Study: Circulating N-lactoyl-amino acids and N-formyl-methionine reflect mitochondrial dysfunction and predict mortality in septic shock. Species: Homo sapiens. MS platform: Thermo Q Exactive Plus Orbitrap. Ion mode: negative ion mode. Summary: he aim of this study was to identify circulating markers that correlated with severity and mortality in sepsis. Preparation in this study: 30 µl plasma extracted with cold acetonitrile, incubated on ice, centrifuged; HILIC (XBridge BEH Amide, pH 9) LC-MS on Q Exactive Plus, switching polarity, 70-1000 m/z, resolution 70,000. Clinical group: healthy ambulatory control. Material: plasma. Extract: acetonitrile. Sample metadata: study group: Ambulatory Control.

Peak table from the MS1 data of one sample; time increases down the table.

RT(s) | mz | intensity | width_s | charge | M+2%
93 | 385.169 | 5.3e5 | 7 | 1 | -
93 | 742.539 | 4.0e5 | 5 | 1 | -
93 | 429.301 | 4.0e5 | 6 | 1 | -
93 | 740.523 | 3.6e5 | 5 | - | -
93 | 310.089 | 3.5e5 | 6 | - | -
93 | 90.734 | 3.3e5 | 7 | - | -
93 | 698.514 | 2.9e5 | 5 | - | -
93 | 284.223 | 2.3e5 | 5 | - | -
93 | 726.545 | 2.2e5 | 5 | - | -
93 | 250.112 | 1.9e5 | 5 | - | -
93 | 827.594 | 1.9e5 | 14 | 1 | -
93 | 802.560 | 1.7e5 | 7 | 1 | -
93 | 147.118 | 1.5e5 | 7 | - | -
93 | 171.012 | 1.1e5 | 6 | - | -
93 | 324.068 | 1.0e5 | 5 | - | -
93 | 797.545 | 8.3e4 | 8 | - | -
93 | 234.976 | 7.9e4 | 16 | - | -
93 | 90.732 | 7.3e4 | 8 | - | -
93 | 463.343 | 6.5e4 | 7 | - | -
93 | 146.926 | 6.2e4 | 13 | - | -
93 | 203.111 | 5.3e4 | 5 | - | -
93 | 88.843 | 4.9e4 | 5 | - | -
93 | 132.020 | 4.6e4 | 123 | - | -
94 | 279.614 | 4.5e5 | 6 | 2 | -
94 | 180.103 | 3.5e5 | 6 | - | -
94 | 788.547 | 3.1e5 | 6 | 1 | -
94 | 714.509 | 2.2e5 | 5 | - | -
94 | 82.929 | 1.3e5 | 6 | - | -
94 | 830.591 | 1.1e5 | 7 | 1 | -
94 | 225.124 | 8.9e4 | 6 | - | -
94 | 227.997 | 7.6e4 | 6 | - | -
94 | 195.103 | 6.3e4 | 8 | - | -
95 | 155.108 | 3.7e5 | 7 | 1 | -
95 | 246.075 | 3.4e5 | 6 | 2 | -
95 | 445.164 | 3.2e5 | 6 | 1 | 38
95 | 313.239 | 2.8e5 | 5 | - | -
95 | 84.959 | 2.8e5 | 6 | - | -
95 | 790.562 | 2.4e5 | 5 | 1 | -
95 | 249.113 | 2.3e5 | 6 | - | -
95 | 315.254 | 1.6e5 | 5 | - | -
